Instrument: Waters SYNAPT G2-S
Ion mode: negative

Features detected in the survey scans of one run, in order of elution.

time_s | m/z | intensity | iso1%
90 | 1031.443 | 5.1e2 | -
91 | 327.100 | 1.0e3 | 21
91 | 350.145 | 8.9e2 | -
91 | 725.290 | 8.8e2 | -
92 | 1042.528 | 1.1e3 | 38
92 | 873.360 | 7.6e2 | 45
92 | 947.362 | 5.5e2 | -
92 | 489.140 | 4.5e2 | -
93 | 590.320 | 3.7e3 | 24
93 | 505.231 | 1.5e3 | -
93 | 794.292 | 1.4e3 | 34
93 | 325.032 | 1.1e3 | -
93 | 1032.453 | 1.0e3 | 43
93 | 452.087 | 1.0e3 | -
93 | 957.440 | 9.4e2 | -
93 | 720.284 | 8.0e2 | 27
93 | 1049.548 | 7.8e2 | 37
93 | 414.246 | 7.6e2 | -
93 | 295.127 | 5.7e2 | -
93 | 1195.604 | 5.5e2 | 46
94 | 135.031 | 4.7e3 | -
94 | 726.301 | 3.1e3 | 33
94 | 557.137 | 2.9e3 | 33
94 | 879.376 | 2.1e3 | 49
94 | 710.211 | 1.2e3 | 31
94 | 568.283 | 1.2e3 | -
94 | 863.287 | 5.6e2 | 63
94 | 132.092 | 5.1e2 | -
94 | 236.057 | 5.0e2 | -
94 | 721.356 | 4.7e2 | 41
94 | 605.163 | 4.5e2 | -
95 | 415.206 | 3.8e3 | 20
95 | 335.061 | 2.3e3 | 13
95 | 488.137 | 1.8e3 | -
95 | 641.213 | 1.7e3 | 30
95 | 552.192 | 1.1e3 | -
95 | 445.215 | 8.9e2 | -
95 | 567.209 | 8.4e2 | 44
95 | 530.243 | 7.9e2 | -
95 | 377.167 | 7.1e2 | -
95 | 719.273 | 5.6e2 | -
95 | 683.319 | 5.4e2 | -
95 | 566.200 | 5.2e2 | -
95 | 436.123 | 5.0e2 | -
95 | 226.109 | 4.9e2 | -
96 | 572.215 | 1.8e3 | -
96 | 224.057 | 1.7e3 | -
96 | 355.184 | 9.8e2 | 36
96 | 556.125 | 6.5e2 | -
96 | 793.278 | 5.1e2 | -
96 | 231.082 | 5.1e2 | -
97 | 419.139 | 2.7e3 | -
97 | 282.084 | 1.7e3 | -
97 | 487.125 | 1.6e3 | -
97 | 269.126 | 1.1e3 | -
97 | 413.123 | 9.5e2 | -
97 | 640.201 | 7.5e2 | -
97 | 298.127 | 6.1e2 | -
97 | 623.098 | 4.7e2 | -
98 | 260.045 | 3.1e3 | 10
98 | 266.062 | 9.3e2 | -
98 | 291.108 | 8.2e2 | -
98 | 328.035 | 6.9e2 | -
98 | 555.115 | 6.6e2 | -
98 | 160.062 | 6.0e2 | -
98 | 276.018 | 6.0e2 | -
98 | 549.094 | 5.5e2 | -
98 | 230.012 | 4.9e2 | -
98 | 464.007 | 4.6e2 | -
99 | 402.037 | 1.2e3 | -
99 | 350.072 | 6.1e2 | -
101 | 267.096 | 5.8e2 | -
101 | 538.009 | 4.5e2 | -
102 | 334.050 | 1.6e3 | -
102 | 470.024 | 6.7e2 | 32
103 | 129.020 | 6.9e2 | -
103 | 383.114 | 6.7e2 | -
104 | 328.032 | 5.9e2 | -
105 | 237.092 | 4.1e3 | 10
105 | 351.059 | 9.3e2 | -
106 | 166.911 | 5.5e2 | -
107 | 292.078 | 6.8e2 | 18
107 | 262.129 | 6.6e2 | -
107 | 202.109 | 5.6e2 | -
107 | 270.095 | 5.4e2 | -
107 | 286.061 | 5.4e2 | -
108 | 330.117 | 1.5e3 | -
108 | 360.065 | 8.3e2 | -
109 | 251.079 | 1.7e3 | 23
109 | 145.050 | 9.7e2 | -
109 | 224.091 | 9.3e2 | 25
109 | 361.014 | 7.3e2 | -
110 | 339.032 | 1.1e3 | 13
110 | 319.065 | 6.3e2 | -
112 | 130.966 | 1.4e3 | -
112 | 180.973 | 1.3e3 | -
112 | 310.930 | 6.9e2 | -
113 | 384.935 | 1.0e3 | -
114 | 316.948 | 1.7e3 | 8
115 | 112.986 | 3.9e3 | -
115 | 174.956 | 3.5e3 | -
115 | 254.925 | 5.9e2 | -
116 | 248.961 | 2.2e3 | -
116 | 304.914 | 5.0e2 | -
116 | 157.012 | 4.4e2 | -
117 | 372.190 | 5.1e2 | -
117 | 150.916 | 4.8e2 | -
118 | 242.944 | 1.4e3 | -
118 | 378.918 | 9.0e2 | -
118 | 194.906 | 7.1e2 | -
118 | 452.922 | 6.4e2 | -
118 | 243.880 | 4.8e2 | -
119 | 520.910 | 6.4e2 | -
120 | 146.961 | 5.3e2 | -
121 | 565.980 | 4.5e2 | -
123 | 359.983 | 5.0e2 | -
123 | 639.981 | 4.6e2 | -
124 | 436.021 | 2.1e3 | 16
124 | 504.009 | 1.2e3 | -
124 | 317.148 | 8.3e2 | -
124 | 571.995 | 7.5e2 | -
124 | 305.050 | 4.9e2 | -
125 | 351.056 | 1.1e3 | -
126 | 497.991 | 8.3e2 | -
126 | 295.033 | 6.9e2 | -
126 | 639.986 | 5.5e2 | -
127 | 368.034 | 2.9e3 | 16
128 | 430.004 | 8.3e2 | -
128 | 373.997 | 5.4e2 | -
129 | 300.046 | 1.6e3 | -
129 | 362.017 | 1.2e3 | -
129 | 617.064 | 9.8e2 | -
129 | 624.085 | 5.4e2 | -
129 | 548.104 | 5.0e2 | -
130 | 691.068 | 1.1e3 | 38
130 | 263.996 | 6.1e2 | -
131 | 276.085 | 3.0e3 | -
131 | 284.030 | 9.5e2 | -
131 | 310.002 | 6.3e2 | -
134 | 623.081 | 1.7e3 | -
134 | 810.143 | 1.0e3 | -
134 | 685.051 | 7.0e2 | -
135 | 493.070 | 7.5e2 | -
136 | 759.055 | 7.2e2 | -
136 | 997.196 | 5.0e2 | -
137 | 560.097 | 6.4e2 | -
137 | 477.078 | 4.7e2 | -
138 | 470.128 | 2.4e3 | 27
138 | 489.231 | 1.2e3 | 23
138 | 549.077 | 1.0e3 | 41
138 | 441.025 | 5.1e2 | -
138 | 296.099 | 5.0e2 | -
138 | 878.126 | 4.9e2 | -
139 | 742.154 | 2.1e3 | 31
139 | 134.047 | 8.2e2 | -
139 | 431.168 | 6.9e2 | -
140 | 299.066 | 7.2e2 | -
140 | 1167.365 | 4.5e2 | -
140 | 471.090 | 4.5e2 | -
141 | 128.035 | 5.6e2 | -
141 | 804.124 | 5.0e2 | 55
142 | 267.096 | 1.4e3 | -
142 | 556.098 | 9.7e2 | -
142 | 855.209 | 8.5e2 | -
142 | 245.114 | 7.7e2 | -
142 | 408.153 | 6.9e2 | -
142 | 454.156 | 5.8e2 | -
143 | 481.090 | 1.6e3 | 24
143 | 277.088 | 6.5e2 | -
143 | 311.068 | 5.2e2 | -
143 | 795.244 | 4.9e2 | -
143 | 633.036 | 4.5e2 | -
145 | 736.138 | 8.8e2 | 43
145 | 810.136 | 8.1e2 | 52
145 | 430.134 | 5.6e2 | -
145 | 284.022 | 4.8e2 | -
145 | 923.204 | 4.6e2 | -
146 | 488.110 | 1.2e3 | -
146 | 463.146 | 4.9e2 | -
147 | 555.094 | 3.6e3 | -
147 | 674.167 | 3.6e3 | -
149 | 861.227 | 1.6e3 | -
149 | 1048.286 | 8.4e2 | 50
149 | 608.185 | 6.3e2 | -
149 | 923.193 | 6.2e2 | -
149 | 930.218 | 5.3e2 | -
150 | 675.170 | 1.4e3 | 27
150 | 344.146 | 1.0e3 | -
150 | 409.091 | 5.4e2 | -
150 | 146.062 | 5.1e2 | -
151 | 429.075 | 1.2e3 | -
151 | 649.185 | 5.3e2 | -
151 | 223.034 | 5.2e2 | -
152 | 394.138 | 2.3e3 | -
152 | 377.112 | 1.3e3 | 20
152 | 668.150 | 1.1e3 | -
152 | 366.129 | 6.9e2 | -
152 | 768.263 | 6.5e2 | -
152 | 190.051 | 6.3e2 | -
153 | 413.102 | 3.9e3 | -
153 | 379.070 | 1.3e3 | -
153 | 144.046 | 9.6e2 | -
153 | 581.197 | 6.8e2 | -
154 | 222.031 | 3.1e3 | -
154 | 600.163 | 1.9e3 | -
154 | 1167.358 | 1.7e3 | 46
154 | 1161.334 | 6.6e2 | 71
154 | 650.207 | 5.8e2 | -
154 | 616.135 | 5.6e2 | -
154 | 928.294 | 5.1e2 | -
154 | 680.128 | 4.7e2 | -
156 | 719.236 | 4.7e3 | 36
156 | 72.009 | 3.3e3 | -
156 | 906.297 | 3.2e3 | 51
156 | 548.148 | 3.1e3 | 36
156 | 980.300 | 2.9e3 | 54
156 | 1093.356 | 2.7e3 | 56
156 | 787.223 | 1.6e3 | 55
156 | 735.209 | 1.5e3 | 39
156 | 384.078 | 1.3e3 | -
156 | 596.152 | 1.0e3 | 46
156 | 367.107 | 9.4e2 | -
156 | 224.027 | 9.1e2 | -
156 | 783.211 | 8.5e2 | 32
156 | 922.266 | 8.2e2 | 78
156 | 670.234 | 7.1e2 | -
156 | 1161.348 | 5.9e2 | 79
156 | 803.195 | 5.6e2 | -
156 | 554.167 | 4.5e2 | -
156 | 1115.350 | 4.5e2 | 75
157 | 592.225 | 1.6e3 | 33
157 | 483.174 | 1.5e3 | 33
157 | 974.282 | 1.5e3 | -
157 | 390.082 | 1.4e3 | -
157 | 391.094 | 1.1e3 | -
157 | 779.285 | 9.8e2 | 48
157 | 414.106 | 8.9e2 | 26
157 | 741.227 | 8.7e2 | 41
157 | 1109.325 | 7.7e2 | 78
157 | 966.346 | 7.5e2 | 42
157 | 493.071 | 6.2e2 | -
157 | 516.200 | 6.0e2 | 45
157 | 990.252 | 5.6e2 | -
157 | 412.063 | 5.4e2 | -
157 | 91.055 | 5.3e2 | -
157 | 547.144 | 5.1e2 | -
157 | 513.184 | 4.8e2 | -
158 | 862.229 | 1.0e3 | -
158 | 601.167 | 8.0e2 | -
158 | 471.088 | 5.9e2 | -
159 | 623.081 | 1.3e3 | -
159 | 810.145 | 7.8e2 | -
159 | 660.212 | 6.8e2 | -
159 | 234.064 | 6.4e2 | -
159 | 617.065 | 6.3e2 | -
159 | 878.132 | 5.0e2 | -
160 | 368.033 | 2.6e3 | 16
160 | 241.083 | 2.4e3 | 16
160 | 436.022 | 1.9e3 | -
160 | 300.046 | 1.2e3 | -
160 | 128.035 | 9.0e2 | -
160 | 430.004 | 7.7e2 | -
160 | 518.149 | 5.4e2 | -
161 | 331.090 | 2.5e3 | 25
161 | 309.110 | 2.1e3 | -
161 | 399.078 | 8.9e2 | -
161 | 504.009 | 7.9e2 | -
161 | 291.098 | 6.7e2 | -
161 | 571.995 | 6.6e2 | -
162 | 611.135 | 2.1e3 | 17
162 | 497.991 | 6.2e2 | -
162 | 245.096 | 5.6e2 | -
165 | 267.074 | 2.3e3 | -
169 | 415.191 | 5.5e2 | -
170 | 639.118 | 1.0e3 | -
170 | 415.195 | 5.3e2 | -
170 | 661.098 | 4.7e2 | -
172 | 146.961 | 7.0e2 | -
172 | 304.080 | 6.7e2 | 19
172 | 166.911 | 4.8e2 | -
173 | 271.076 | 1.1e3 | -
173 | 450.882 | 6.9e2 | -
174 | 236.093 | 6.5e2 | -
175 | 374.086 | 2.4e3 | -
175 | 326.062 | 1.0e3 | -
175 | 296.114 | 9.9e2 | 20
175 | 260.092 | 5.1e2 | -
175 | 524.007 | 4.8e2 | -
176 | 364.101 | 2.2e3 | 18
176 | 472.215 | 1.6e3 | 28
176 | 258.075 | 1.2e3 | 25
176 | 394.049 | 1.2e3 | -
176 | 537.206 | 6.6e2 | -
176 | 388.183 | 5.7e2 | -
176 | 615.310 | 5.0e2 | -
176 | 530.025 | 5.0e2 | -
178 | 320.044 | 6.8e2 | -
178 | 462.037 | 5.8e2 | -
180 | 663.128 | 9.1e2 | -
181 | 254.925 | 5.4e2 | -
182 | 490.052 | 8.2e2 | -
183 | 308.073 | 4.2e3 | 18
183 | 240.085 | 3.7e3 | 13
183 | 146.082 | 2.6e3 | 10
183 | 376.059 | 2.4e3 | 19
183 | 302.056 | 2.0e3 | 12
183 | 354.078 | 1.9e3 | -
183 | 481.178 | 1.9e3 | -
183 | 422.065 | 1.5e3 | -
183 | 444.047 | 1.4e3 | -
183 | 276.062 | 1.3e3 | -
183 | 370.043 | 1.2e3 | 19
183 | 272.022 | 1.1e3 | -
183 | 330.117 | 1.0e3 | -
183 | 358.148 | 8.4e2 | -
183 | 527.182 | 6.9e2 | -
183 | 512.034 | 6.6e2 | -
183 | 506.019 | 5.8e2 | -
183 | 558.039 | 5.1e2 | -
184 | 645.174 | 1.1e3 | -
184 | 172.991 | 7.4e2 | -
185 | 540.056 | 3.3e3 | -
185 | 608.044 | 2.1e3 | -
185 | 404.082 | 1.4e3 | 20
185 | 676.031 | 8.6e2 | -
185 | 744.018 | 8.4e2 | -
185 | 466.053 | 6.4e2 | -
186 | 532.238 | 5.9e2 | -
186 | 243.044 | 4.5e2 | -
187 | 432.174 | 1.6e3 | 18
187 | 588.895 | 4.9e2 | -
187 | 398.868 | 4.4e2 | -
189 | 248.960 | 3.4e3 | -
189 | 242.944 | 1.8e3 | -
189 | 378.918 | 1.1e3 | -
189 | 310.931 | 9.0e2 | -
189 | 194.905 | 7.7e2 | -
189 | 339.868 | 5.3e2 | -
190 | 316.948 | 2.4e3 | -
190 | 396.126 | 1.3e3 | -
190 | 304.913 | 6.5e2 | -
190 | 174.059 | 6.2e2 | -
190 | 360.912 | 6.0e2 | -
190 | 224.939 | 5.2e2 | -
190 | 518.868 | 5.0e2 | -
190 | 514.892 | 4.7e2 | -
190 | 89.025 | 4.4e2 | -
191 | 242.047 | 1.3e3 | -
191 | 384.935 | 1.3e3 | -
191 | 394.207 | 8.2e2 | 20
191 | 520.909 | 8.2e2 | -
192 | 589.257 | 1.4e3 | 26
192 | 130.967 | 1.3e3 | -
192 | 440.212 | 6.0e2 | -
192 | 530.181 | 5.3e2 | -
193 | 112.986 | 4.5e3 | -
193 | 372.225 | 2.1e3 | 29
193 | 489.232 | 6.5e2 | -
193 | 462.194 | 6.3e2 | -
193 | 117.056 | 4.7e2 | -
194 | 180.973 | 1.5e3 | -
195 | 174.956 | 4.7e3 | -
195 | 245.097 | 8.1e2 | -
196 | 452.922 | 1.0e3 | -
196 | 243.880 | 6.0e2 | -
196 | 150.915 | 5.4e2 | -
196 | 298.943 | 4.7e2 | -
200 | 263.067 | 1.5e3 | -
200 | 174.040 | 1.4e3 | -
200 | 345.070 | 9.4e2 | -
201 | 346.161 | 5.4e2 | -
203 | 128.018 | 9.2e2 | -
206 | 334.044 | 5.0e2 | -
207 | 672.368 | 6.8e2 | -
208 | 599.315 | 7.8e2 | -
208 | 497.013 | 6.7e2 | -
208 | 181.051 | 6.6e2 | -
209 | 543.017 | 1.2e3 | 30
209 | 615.261 | 8.0e2 | -
209 | 779.297 | 6.0e2 | -
209 | 551.216 | 5.4e2 | -
211 | 274.019 | 1.9e3 | -
211 | 432.103 | 1.1e3 | 30
211 | 206.032 | 6.2e2 | -
211 | 291.098 | 5.8e2 | -
212 | 429.026 | 1.5e3 | -
212 | 611.007 | 9.8e2 | 18
212 | 422.230 | 8.8e2 | -
212 | 672.982 | 5.2e2 | -
213 | 362.208 | 1.3e3 | -
214 | 537.002 | 1.0e3 | -
214 | 330.167 | 7.6e2 | -
214 | 678.993 | 6.6e2 | -
214 | 160.077 | 5.7e2 | -
215 | 475.032 | 2.1e3 | 24
215 | 361.039 | 2.0e3 | 19
215 | 469.015 | 8.8e2 | 25
215 | 604.989 | 6.0e2 | -
215 | 423.011 | 5.6e2 | -
215 | 259.112 | 5.0e2 | -
